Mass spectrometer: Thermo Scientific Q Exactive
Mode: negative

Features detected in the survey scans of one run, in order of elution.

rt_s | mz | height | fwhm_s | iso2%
592 | 141.070 | 1.7e5 | 12 | -
592 | 164.021 | 5.6e4 | 24 | -
592 | 83.049 | 4.3e4 | 27 | -
592 | 314.880 | 4.5e4 | 20 | -
592 | 135.051 | 4.1e4 | 34 | -
593 | 336.887 | 6.5e4 | 27 | -
596 | 140.963 | 1.8e5 | 7 | -
596 | 78.936 | 1.7e5 | 5 | -
596 | 114.020 | 4.6e4 | 30 | -
596 | 83.001 | 4.3e4 | 27 | -
597 | 333.028 | 1.7e5 | 8 | -
597 | 306.067 | 4.4e4 | 7 | -
597 | 633.126 | 4.0e4 | 10 | -
598 | 667.064 | 1.8e5 | 8 | 44
598 | 334.026 | 8.2e4 | 9 | -
598 | 742.068 | 1.4e5 | 10 | -
598 | 165.041 | 3.2e4 | 150 | -
598 | 709.121 | 3.2e4 | 11 | -
599 | 78.937 | 1.2e5 | 7 | -
600 | 96.939 | 3.4e5 | 11 | -
601 | 105.955 | 3.4e4 | 12 | -
602 | 205.035 | 3.7e4 | 28 | -
602 | 97.000 | 3.4e5 | 12 | -
602 | 96.939 | 6.0e4 | 5 | -
603 | 242.200 | 5.4e4 | 15 | -
603 | 306.040 | 5.0e4 | 18 | -
603 | 425.146 | 3.9e4 | 15 | -
604 | 378.012 | 1.1e5 | 19 | -
604 | 95.976 | 4.1e4 | 49 | -
604 | 122.985 | 1.9e5 | 26 | -
605 | 442.017 | 1.5e5 | 12 | -
605 | 475.989 | 7.0e4 | 18 | -
605 | 324.083 | 5.7e4 | 24 | -
605 | 281.038 | 4.5e4 | 15 | -
606 | 156.998 | 9.8e4 | 14 | -
607 | 387.117 | 4.2e4 | 12 | -
607 | 259.022 | 6.1e4 | 11 | -
607 | 167.973 | 4.3e4 | 22 | -
608 | 294.993 | 1.0e5 | 28 | -
608 | 362.039 | 5.7e4 | 26 | -
608 | 399.994 | 5.7e4 | 27 | -
608 | 497.971 | 3.7e4 | 24 | -
608 | 213.086 | 3.4e4 | 35 | -
610 | 97.000 | 2.7e5 | 3 | -
610 | 402.995 | 1.9e5 | 9 | -
610 | 234.914 | 4.3e4 | 36 | -
610 | 229.059 | 3.3e4 | 19 | -
611 | 240.977 | 4.1e4 | 12 | -
612 | 96.939 | 2.5e5 | 7 | -
612 | 140.963 | 1.8e5 | 3 | -
612 | 241.960 | 4.3e4 | 10 | -
613 | 98.974 | 1.4e5 | 22 | -
613 | 189.040 | 3.5e4 | 71 | -
614 | 243.010 | 3.6e4 | 370 | -
615 | 141.071 | 1.9e5 | 11 | -
615 | 156.998 | 7.7e4 | 2 | -
615 | 252.924 | 5.8e4 | 34 | -
618 | 173.104 | 1.2e5 | 27 | -
619 | 97.000 | 2.0e5 | 6 | -
619 | 141.071 | 1.8e5 | 10 | -
621 | 156.998 | 8.2e4 | 7 | -
621 | 96.939 | 1.8e5 | 7 | -
621 | 78.936 | 7.6e4 | 8 | -
621 | 83.050 | 3.1e4 | 21 | -
622 | 105.955 | 3.2e4 | 9 | -
623 | 140.963 | 1.8e5 | 4 | -
623 | 83.001 | 4.3e4 | 22 | -
625 | 535.084 | 1.1e5 | 11 | -
625 | 78.981 | 7.0e4 | 6 | -
626 | 652.171 | 7.2e4 | 6 | -
626 | 78.937 | 6.7e4 | 9 | -
626 | 140.964 | 1.9e5 | 2 | -
626 | 156.998 | 8.2e4 | 6 | -
626 | 83.001 | 4.0e4 | 9 | -
627 | 97.000 | 1.4e5 | 6 | -
629 | 140.963 | 1.7e5 | 8 | -
629 | 192.911 | 3.4e4 | 30 | -
629 | 195.906 | 7.9e4 | 54 | -
629 | 105.955 | 3.6e4 | 20 | -
630 | 78.982 | 5.4e4 | 7 | -
631 | 179.038 | 1.8e5 | 60 | -
632 | 156.998 | 9.1e4 | 14 | -
632 | 333.530 | 4.7e4 | 7 | -
634 | 160.935 | 1.1e5 | 27 | -
634 | 235.974 | 4.1e4 | 17 | -
634 | 334.026 | 1.7e5 | 9 | -
634 | 633.126 | 7.9e4 | 11 | -
634 | 333.531 | 7.3e4 | 6 | -
634 | 335.025 | 3.2e4 | 9 | -
635 | 140.964 | 1.9e5 | 12 | -
635 | 145.051 | 1.4e5 | 284 | -
635 | 96.939 | 1.4e5 | 7 | -
635 | 667.064 | 3.4e5 | 9 | 44
635 | 306.067 | 7.0e4 | 10 | -
635 | 709.121 | 3.8e4 | 12 | -
635 | 620.020 | 3.1e4 | 10 | -
637 | 236.953 | 4.4e4 | 38 | -
637 | 173.956 | 4.4e4 | 74 | -
638 | 179.038 | 1.7e5 | 7 | -
638 | 132.868 | 1.0e5 | 60 | -
638 | 402.011 | 5.3e4 | 14 | -
638 | 134.866 | 4.2e4 | 44 | -
638 | 306.071 | 3.1e4 | 9 | -
638 | 306.040 | 4.9e4 | 15 | -
639 | 98.974 | 7.8e4 | 6 | -
639 | 134.865 | 6.7e4 | 49 | -
640 | 481.977 | 1.0e5 | 15 | -
642 | 105.955 | 3.8e4 | 25 | -
642 | 96.939 | 1.0e5 | 6 | -
642 | 78.936 | 4.4e4 | 34 | -
643 | 140.963 | 1.8e5 | 4 | -
644 | 423.030 | 1.0e5 | 19 | -
647 | 179.038 | 1.7e5 | 18 | -
647 | 156.998 | 8.3e4 | 11 | -
647 | 140.963 | 1.9e5 | 6 | -
647 | 96.939 | 1.1e5 | 6 | -
647 | 98.974 | 6.3e4 | 15 | -
649 | 78.981 | 4.2e4 | 10 | -
650 | 141.070 | 1.9e5 | 18 | -
650 | 83.049 | 4.3e4 | 10 | -
650 | 298.931 | 5.4e4 | 88 | -
655 | 97.001 | 9.0e4 | 13 | -
655 | 83.049 | 4.1e4 | 5 | -
655 | 78.981 | 3.7e4 | 5 | -
657 | 140.963 | 1.8e5 | 3 | -
657 | 96.939 | 9.2e4 | 4 | -
657 | 442.017 | 7.3e4 | 22 | -
658 | 521.983 | 9.1e4 | 20 | -
661 | 140.963 | 1.8e5 | 3 | -
661 | 96.939 | 8.4e4 | 16 | -
661 | 83.001 | 4.3e4 | 35 | -
661 | 217.108 | 3.3e4 | 125 | -
662 | 179.038 | 1.6e5 | 7 | -
663 | 535.084 | 2.3e5 | 10 | -
663 | 141.071 | 1.7e5 | 4 | -
664 | 140.963 | 1.4e5 | 4 | -
665 | 193.026 | 5.9e4 | 6 | -
666 | 97.000 | 8.2e4 | 35 | -
667 | 179.038 | 1.7e5 | 4 | -
667 | 156.998 | 8.8e4 | 22 | -
668 | 96.939 | 7.6e4 | 12 | -
669 | 140.963 | 1.8e5 | 16 | -
670 | 141.070 | 1.8e5 | 21 | -
670 | 140.963 | 1.1e5 | 4 | -
670 | 193.026 | 5.2e4 | 24 | -
670 | 291.145 | 3.7e4 | 204 | -
675 | 265.057 | 8.4e4 | 25 | -
676 | 227.101 | 1.7e5 | 34 | -
676 | 145.154 | 6.0e4 | 24 | -
676 | 83.049 | 4.3e4 | 21 | -
676 | 146.095 | 3.9e4 | 22 | -
676 | 104.021 | 4.5e4 | 174 | -
677 | 156.998 | 9.1e4 | 4 | -
678 | 140.964 | 1.7e5 | 6 | -
678 | 241.086 | 5.0e4 | 23 | -
679 | 98.974 | 4.3e4 | 9 | -
680 | 145.042 | 5.9e4 | 18 | -
680 | 83.001 | 4.2e4 | 16 | -
685 | 141.071 | 1.5e5 | 3 | -
685 | 105.955 | 3.2e4 | 7 | -
686 | 98.974 | 3.9e4 | 11 | -
693 | 140.963 | 1.6e5 | 11 | -
693 | 141.072 | 6.4e4 | 3 | -
693 | 83.000 | 4.2e4 | 11 | -
695 | 83.049 | 4.2e4 | 29 | -
696 | 105.955 | 3.3e4 | 6 | -
697 | 140.964 | 1.2e5 | 4 | -
698 | 98.974 | 3.4e4 | 5 | -
698 | 140.963 | 1.7e5 | 17 | -
699 | 96.939 | 5.6e4 | 9 | -
699 | 83.001 | 4.3e4 | 21 | -
699 | 83.050 | 3.2e4 | 3 | -
700 | 140.963 | 1.6e5 | 4 | -
702 | 140.962 | 6.4e4 | 6 | -
703 | 98.974 | 3.2e4 | 6 | -
704 | 141.070 | 1.7e5 | 16 | -
706 | 105.017 | 8.3e4 | 182 | -
706 | 105.955 | 3.4e4 | 13 | -
708 | 98.974 | 3.1e4 | 4 | -
713 | 156.998 | 9.1e4 | 37 | -
717 | 155.874 | 3.3e4 | 151 | -
717 | 96.939 | 5.3e4 | 36 | -
718 | 156.998 | 8.6e4 | 7 | -
718 | 140.963 | 8.4e4 | 7 | -
719 | 140.963 | 1.7e5 | 5 | -
719 | 141.070 | 1.5e5 | 6 | -
721 | 97.000 | 5.0e4 | 27 | -
721 | 83.049 | 4.1e4 | 26 | -
726 | 180.923 | 3.9e4 | 117 | -
728 | 83.001 | 4.2e4 | 26 | -
728 | 98.974 | 3.1e4 | 15 | -
733 | 156.998 | 8.6e4 | 19 | -
735 | 242.176 | 6.4e4 | 342 | -
736 | 140.963 | 1.7e5 | 8 | -
737 | 141.071 | 1.7e5 | 14 | -
742 | 273.134 | 3.4e4 | 194 | -
744 | 156.998 | 9.2e4 | 4 | -
744 | 217.108 | 3.3e4 | 8 | -
744 | 161.082 | 3.2e4 | 197 | -
745 | 141.071 | 1.9e5 | 8 | -
745 | 215.092 | 8.4e4 | 207 | -
745 | 277.129 | 5.9e4 | 193 | -
745 | 258.182 | 3.2e4 | 10 | -
747 | 289.129 | 3.1e4 | 205 | -
748 | 140.964 | 1.9e5 | 2 | -
749 | 245.103 | 4.3e4 | 193 | -
749 | 156.998 | 9.3e4 | 5 | -
749 | 96.939 | 5.4e4 | 19 | -
749 | 217.108 | 3.7e4 | 8 | -
750 | 140.963 | 1.8e5 | 3 | -
750 | 83.001 | 4.3e4 | 25 | -
750 | 97.000 | 5.3e4 | 3 | -
750 | 158.989 | 4.2e4 | 152 | -
752 | 156.998 | 7.7e4 | 3 | -
752 | 181.009 | 7.1e4 | 124 | -
752 | 140.964 | 1.8e5 | 5 | -
752 | 96.939 | 4.8e4 | 3 | -
752 | 83.001 | 3.7e4 | 5 | -
752 | 105.955 | 3.2e4 | 4 | -
754 | 97.000 | 5.6e4 | 20 | -
754 | 83.049 | 4.2e4 | 21 | -
755 | 202.026 | 6.0e4 | 43 | -
757 | 260.976 | 9.1e4 | 199 | -
757 | 234.976 | 5.8e4 | 131 | -
757 | 177.077 | 3.9e4 | 196 | -
757 | 105.955 | 3.9e4 | 5 | -
757 | 314.946 | 3.5e4 | 47 | -
758 | 146.966 | 2.7e5 | 128 | -
758 | 141.071 | 2.0e5 | 2 | -
758 | 223.020 | 1.4e5 | 176 | -
759 | 156.998 | 8.4e4 | 7 | -
759 | 282.958 | 8.5e4 | 108 | -
760 | 143.991 | 5.3e4 | 85 | -
760 | 299.006 | 3.5e4 | 34 | -
760 | 217.108 | 3.4e4 | 18 | -
760 | 143.915 | 9.5e4 | 48 | -
761 | 246.981 | 5.3e4 | 76 | -
762 | 140.963 | 2.0e5 | 7 | -
762 | 96.939 | 5.4e4 | 14 | -
762 | 83.000 | 3.9e4 | 14 | -
763 | 204.971 | 6.0e4 | 90 | -
764 | 141.071 | 2.0e5 | 15 | -
764 | 156.998 | 8.4e4 | 8 | -
765 | 127.001 | 9.1e4 | 362 | -
765 | 105.955 | 4.3e4 | 9 | -
765 | 140.964 | 1.7e5 | 9 | -
767 | 140.963 | 1.6e5 | 5 | -
768 | 174.992 | 1.7e5 | 51 | -
768 | 131.035 | 9.6e4 | 53 | -
770 | 161.045 | 1.0e5 | 40 | -
770 | 132.982 | 3.4e4 | 41 | -
771 | 115.004 | 6.5e4 | 17 | -
772 | 99.006 | 2.6e5 | 295 | -
774 | 103.004 | 2.9e5 | 17 | -
774 | 193.026 | 5.5e4 | 6 | -
774 | 177.040 | 4.7e4 | 22 | -
774 | 189.040 | 5.8e4 | 13 | -
774 | 203.056 | 5.4e4 | 18 | -
775 | 133.014 | 3.4e5 | 15 | -
775 | 98.972 | 4.0e4 | 11 | -
777 | 140.963 | 1.5e5 | 12 | -
777 | 175.025 | 6.5e4 | 8 | -
777 | 179.038 | 1.8e5 | 109 | -
777 | 240.871 | 4.1e4 | 8 | -
778 | 205.035 | 4.3e4 | 12 | -
779 | 154.941 | 3.3e4 | 7 | -
780 | 196.976 | 7.5e4 | 8 | -
780 | 173.009 | 3.2e4 | 32 | -
780 | 120.987 | 3.2e4 | 32 | -
780 | 98.956 | 3.4e4 | 13 | -
780 | 83.001 | 3.4e4 | 7 | -
781 | 141.071 | 1.4e5 | 4 | -
782 | 117.929 | 1.3e5 | 15 | -
782 | 78.981 | 3.8e4 | 29 | -
782 | 99.926 | 1.6e5 | 48 | -
782 | 192.911 | 9.4e4 | 15 | -
782 | 160.935 | 9.0e4 | 14 | -
782 | 115.921 | 6.5e4 | 15 | -
782 | 114.934 | 5.6e4 | 16 | -
782 | 196.902 | 4.4e4 | 12 | -
783 | 96.939 | 9.7e4 | 12 | -
783 | 194.030 | 8.6e4 | 20 | -
783 | 78.936 | 3.8e4 | 12 | -
783 | 195.906 | 3.2e5 | 14 | -
783 | 158.939 | 2.6e5 | 15 | -
783 | 111.009 | 1.9e5 | 24 | -
783 | 134.895 | 1.8e5 | 14 | -
783 | 136.892 | 6.6e4 | 14 | -
783 | 254.913 | 4.1e4 | 20 | -
783 | 196.904 | 3.4e4 | 13 | -
784 | 236.953 | 1.0e5 | 15 | -
784 | 132.924 | 3.4e4 | 14 | -
785 | 196.895 | 1.4e5 | 11 | -
785 | 156.998 | 1.1e5 | 17 | -
785 | 98.974 | 5.9e4 | 34 | -
785 | 159.939 | 5.1e4 | 15 | -
785 | 294.993 | 9.6e4 | 20 | -
785 | 97.000 | 9.6e4 | 11 | -
785 | 272.883 | 5.1e4 | 16 | -
786 | 198.918 | 5.1e4 | 24 | -
787 | 194.946 | 2.2e5 | 26 | -
787 | 97.000 | 9.5e4 | 12 | -
787 | 159.965 | 8.2e4 | 21 | -
787 | 336.887 | 4.9e4 | 26 | -
788 | 176.936 | 1.0e5 | 24 | -
788 | 96.939 | 8.4e4 | 11 | -
788 | 314.905 | 4.2e4 | 21 | -
788 | 78.937 | 3.1e4 | 15 | -
789 | 156.998 | 1.1e5 | 6 | -
789 | 155.064 | 3.3e4 | 15 | -
789 | 78.982 | 3.1e4 | 15 | -
791 | 140.963 | 1.4e5 | 4 | -
792 | 98.025 | 2.0e5 | 2 | -
792 | 116.035 | 1.4e5 | 2 | -
792 | 130.051 | 9.3e4 | 2 | -
792 | 92.034 | 7.7e4 | 2 | -
792 | 124.052 | 7.5e4 | 2 | -
792 | 158.082 | 6.6e4 | 2 | -
792 | 144.067 | 6.5e4 | 3 | -
792 | 77.015 | 4.6e4 | 3 | -
794 | 140.963 | 1.4e5 | 9 | -
796 | 154.941 | 3.8e4 | 15 | -
796 | 83.001 | 3.3e4 | 15 | -
797 | 141.071 | 1.2e5 | 5 | -
800 | 156.998 | 1.3e5 | 48 | -
801 | 83.001 | 3.7e4 | 16 | -
802 | 140.963 | 1.5e5 | 5 | -
802 | 154.940 | 3.8e4 | 16 | -
803 | 97.000 | 6.6e4 | 12 | -
803 | 155.063 | 4.0e4 | 18 | -
808 | 141.071 | 1.5e5 | 24 | -
811 | 140.964 | 1.5e5 | 6 | -
811 | 96.939 | 5.8e4 | 16 | -
813 | 171.139 | 1.2e5 | 394 | -
814 | 97.000 | 5.4e4 | 10 | -
815 | 115.077 | 1.5e5 | 539 | -
815 | 140.963 | 1.4e5 | 11 | -
820 | 157.123 | 2.1e5 | 537 | -
822 | 98.974 | 3.2e4 | 8 | -
823 | 141.071 | 1.3e5 | 5 | -
824 | 97.001 | 4.6e4 | 7 | -
824 | 155.064 | 3.5e4 | 11 | -
824 | 154.941 | 3.3e4 | 11 | -
824 | 96.939 | 5.1e4 | 37 | -
825 | 140.963 | 1.5e5 | 8 | -
825 | 98.974 | 3.1e4 | 4 | -
826 | 193.026 | 4.6e4 | 3 | -
829 | 154.940 | 4.1e4 | 23 | -
829 | 83.001 | 3.6e4 | 23 | -
829 | 94.951 | 3.2e4 | 23 | -
829 | 193.026 | 4.9e4 | 3 | -
830 | 143.108 | 1.7e5 | 361 | -
831 | 105.955 | 3.3e4 | 11 | -
832 | 193.026 | 4.6e4 | 8 | -
834 | 141.071 | 1.4e5 | 8 | -
834 | 97.000 | 4.3e4 | 9 | -
835 | 140.964 | 1.5e5 | 3 | -
836 | 154.940 | 4.0e4 | 8 | -
836 | 140.963 | 1.2e5 | 4 | -
837 | 155.064 | 3.9e4 | 9 | -
837 | 105.955 | 3.3e4 | 5 | -
838 | 83.001 | 3.3e4 | 7 | -
839 | 193.026 | 3.7e4 | 4 | -
841 | 141.070 | 1.5e5 | 10 | -
842 | 140.963 | 1.5e5 | 6 | -
844 | 193.026 | 4.3e4 | 3 | -
847 | 98.974 | 3.1e4 | 6 | -
848 | 185.155 | 3.7e4 | 351 | -
851 | 83.050 | 3.2e4 | 17 | -
851 | 154.940 | 4.1e4 | 59 | -
851 | 94.951 | 3.4e4 | 70 | -
851 | 115.004 | 3.1e4 | 37 | -
852 | 140.963 | 1.5e5 | 13 | -
854 | 129.092 | 6.9e4 | 360 | -
854 | 83.001 | 3.7e4 | 63 | -
855 | 76.970 | 1.6e5 | 268 | -
855 | 101.061 | 9.0e4 | 360 | -
858 | 141.071 | 1.4e5 | 18 | -
860 | 140.963 | 1.5e5 | 6 | -
863 | 141.070 | 1.5e5 | 17 | -
864 | 83.001 | 3.1e4 | 9 | -
870 | 105.955 | 3.2e4 | 11 | -
872 | 140.963 | 1.5e5 | 6 | -
878 | 97.001 | 3.8e4 | 21 | -
880 | 105.955 | 3.4e4 | 4 | -
882 | 140.963 | 1.4e5 | 7 | -
884 | 141.071 | 1.5e5 | 5 | -
884 | 193.026 | 3.1e4 | 3 | -
888 | 140.963 | 1.4e5 | 4 | -
888 | 193.026 | 3.2e4 | 21 | -
889 | 176.984 | 4.6e4 | 161 | -
890 | 280.957 | 4.0e4 | 132 | -
890 | 105.955 | 3.2e4 | 15 | -
896 | 156.998 | 1.3e5 | 73 | -
897 | 95.010 | 3.4e4 | 45 | -
900 | 204.970 | 6.2e4 | 122 | -
900 | 155.064 | 3.8e4 | 37 | -
903 | 143.991 | 4.7e4 | 112 | -
904 | 276.931 | 3.2e4 | 129 | -
905 | 198.954 | 7.9e4 | 175 | -
